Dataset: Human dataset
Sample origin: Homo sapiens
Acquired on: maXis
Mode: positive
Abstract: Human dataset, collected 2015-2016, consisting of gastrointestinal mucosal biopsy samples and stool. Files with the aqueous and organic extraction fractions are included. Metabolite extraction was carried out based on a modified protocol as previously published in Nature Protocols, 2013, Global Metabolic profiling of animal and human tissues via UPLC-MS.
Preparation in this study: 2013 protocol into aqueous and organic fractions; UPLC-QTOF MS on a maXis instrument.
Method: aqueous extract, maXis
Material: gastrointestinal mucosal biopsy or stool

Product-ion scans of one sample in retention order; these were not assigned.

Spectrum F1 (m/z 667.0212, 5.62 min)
111.0413 25
120.0792 24
129.1037 25
170.0624 26
177.1114 28
284.1354 32
539.3676 25
622.0265 100
623.0404 30
638.4305 33

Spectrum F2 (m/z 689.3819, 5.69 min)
129.1029 31
133.0866 54
159.0906 24
221.1344 23
481.2670 23
540.0201 30
602.0137 27
622.0273 30
687.3516 25
689.3842 100

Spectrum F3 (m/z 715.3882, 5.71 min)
120.0824 51
129.1025 100
136.0752 48
169.1314 61
187.1443 53
197.1289 38
223.1570 30
260.1047 34
300.1156 31
315.1700 31

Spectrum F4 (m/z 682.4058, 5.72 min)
129.1034 17
133.0867 35
144.0786 20
210.1140 17
235.0389 14
247.1420 14
622.0266 100
623.0284 18
624.0479 16
676.8826 15

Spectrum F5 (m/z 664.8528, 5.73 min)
110.0723 47
120.0804 37
129.1023 100
141.1005 43
169.0969 76
197.1270 43
231.1245 34
249.1198 35
328.1142 35
622.0258 88

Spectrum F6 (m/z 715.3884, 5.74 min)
110.0726 37
120.0798 51
129.1031 100
133.0866 40
136.0757 41
159.0930 32
177.1119 32
201.1233 31
260.1057 35
310.1801 39

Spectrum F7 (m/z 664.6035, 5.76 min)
129.1016 100
130.0514 56
136.0759 34
147.0780 32
169.0948 45
185.1609 32
201.1182 33
249.1220 33
328.1102 39
622.0253 60

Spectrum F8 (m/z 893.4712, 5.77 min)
136.0754 31
199.1776 49
213.1587 20
227.1730 100
228.1754 28
256.1431 18
326.2417 82
425.3094 37
489.3046 19
588.3768 23

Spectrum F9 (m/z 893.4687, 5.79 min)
171.1503 25
199.1776 42
227.1749 100
228.1785 33
326.2445 97
327.2486 28
376.2249 35
425.3087 37
489.3038 40
588.3773 34

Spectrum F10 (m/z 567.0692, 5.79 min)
102.0694 37
133.0871 100
144.0762 32
152.0594 37
166.0874 44
168.1030 28
177.1124 37
196.0858 32
221.1373 30
233.0710 39

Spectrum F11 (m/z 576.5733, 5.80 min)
102.0677 31
131.0698 36
133.0867 100
144.0766 40
166.0868 58
177.1099 54
178.1120 30
188.1025 32
221.1347 40
437.2416 31

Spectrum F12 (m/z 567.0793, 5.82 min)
102.0678 47
120.0828 43
124.0801 62
133.0869 100
136.0758 40
144.0760 62
166.0861 36
174.0714 42
177.1114 91
565.3068 36

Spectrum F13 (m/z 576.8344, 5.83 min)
102.0693 34
124.0820 21
126.0269 18
133.0862 100
144.0764 43
151.0590 17
152.0660 20
166.0907 27
177.1112 41
221.1395 21

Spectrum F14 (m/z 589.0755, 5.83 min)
133.0860 68
144.0785 100
146.0923 34
166.0885 41
177.1103 65
188.1040 48
221.1350 31
243.1175 28
587.3196 30
587.5647 34

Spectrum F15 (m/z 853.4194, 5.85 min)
129.1016 27
136.0766 100
171.1465 47
199.1443 70
227.1722 35
256.1418 28
260.1027 25
284.1395 45
362.2028 25
672.8141 31

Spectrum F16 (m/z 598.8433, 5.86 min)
103.0386 30
124.0810 72
133.0858 100
146.0905 31
155.0997 32
174.0668 32
177.1118 62
188.1036 50
196.0857 35
199.1234 45

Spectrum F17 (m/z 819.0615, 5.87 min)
120.0809 28
199.1073 38
209.1038 28
282.1481 25
300.1526 29
318.1647 100
319.1681 26
337.1981 36
365.1906 36
436.2306 30

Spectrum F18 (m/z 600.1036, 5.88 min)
102.0692 53
124.0799 86
133.0862 87
146.0936 43
155.0987 48
166.0920 24
177.1102 100
188.1015 28
221.1340 24
309.2336 26

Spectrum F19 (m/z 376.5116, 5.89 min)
165.0706 21
166.0774 38
167.0819 11
193.0779 6
201.0454 100
202.0501 19
203.0434 36
204.0466 8
296.8041 3
309.0726 3

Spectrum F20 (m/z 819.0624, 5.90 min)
110.0711 31
120.0797 30
171.1117 24
181.1002 17
199.1057 41
221.1123 17
300.1526 30
318.1640 100
337.1969 27
365.1910 25

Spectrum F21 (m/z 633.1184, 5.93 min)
102.0688 43
124.0796 62
133.0863 100
144.0779 40
146.0943 38
155.0973 17
166.0893 32
168.1047 29
177.1113 66
188.1007 19

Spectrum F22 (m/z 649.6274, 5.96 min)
102.0676 36
124.0804 30
133.0860 100
134.0911 15
144.0762 54
146.0934 19
166.0923 34
177.1125 67
188.1020 17
221.1362 33

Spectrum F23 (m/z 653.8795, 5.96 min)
102.0670 36
124.0810 43
133.0865 100
144.0774 26
146.0923 39
155.0978 36
166.0887 32
177.1110 79
188.1034 21
210.1149 19

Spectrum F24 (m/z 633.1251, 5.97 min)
102.0676 59
124.0811 25
133.0860 100
144.0767 38
146.0916 38
155.0982 39
166.0881 39
175.0937 21
177.1117 49
188.1020 21

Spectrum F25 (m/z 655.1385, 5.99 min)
102.0677 45
124.0807 23
133.0858 100
144.0784 43
146.0920 30
155.0977 21
166.0891 54
177.1130 83
188.1004 29
221.1380 33

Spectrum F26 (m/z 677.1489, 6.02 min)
102.0676 35
124.0807 35
133.0860 100
144.0759 45
146.0935 20
155.0982 25
166.0887 25
177.1109 50
188.1011 13
221.1381 23

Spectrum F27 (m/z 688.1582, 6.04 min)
102.0676 60
124.0804 33
133.0864 100
144.0771 31
146.0941 32
166.0905 30
168.1068 24
174.0744 17
177.1116 91
188.1019 35

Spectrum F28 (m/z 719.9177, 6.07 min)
102.0680 21
124.0795 40
133.0858 100
144.0764 35
146.0936 37
155.0992 21
166.0894 33
177.1116 97
188.1032 28
210.1139 22

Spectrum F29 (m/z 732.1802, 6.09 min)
102.0688 32
124.0814 34
133.0860 100
144.0756 35
146.0938 27
166.0890 24
177.1119 64
188.1033 19
210.1146 15
221.1366 20

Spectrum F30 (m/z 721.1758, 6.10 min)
102.0678 41
124.0809 42
133.0867 100
144.0757 39
146.0945 24
166.0891 28
177.1107 70
188.1017 29
221.1346 33
232.1272 23
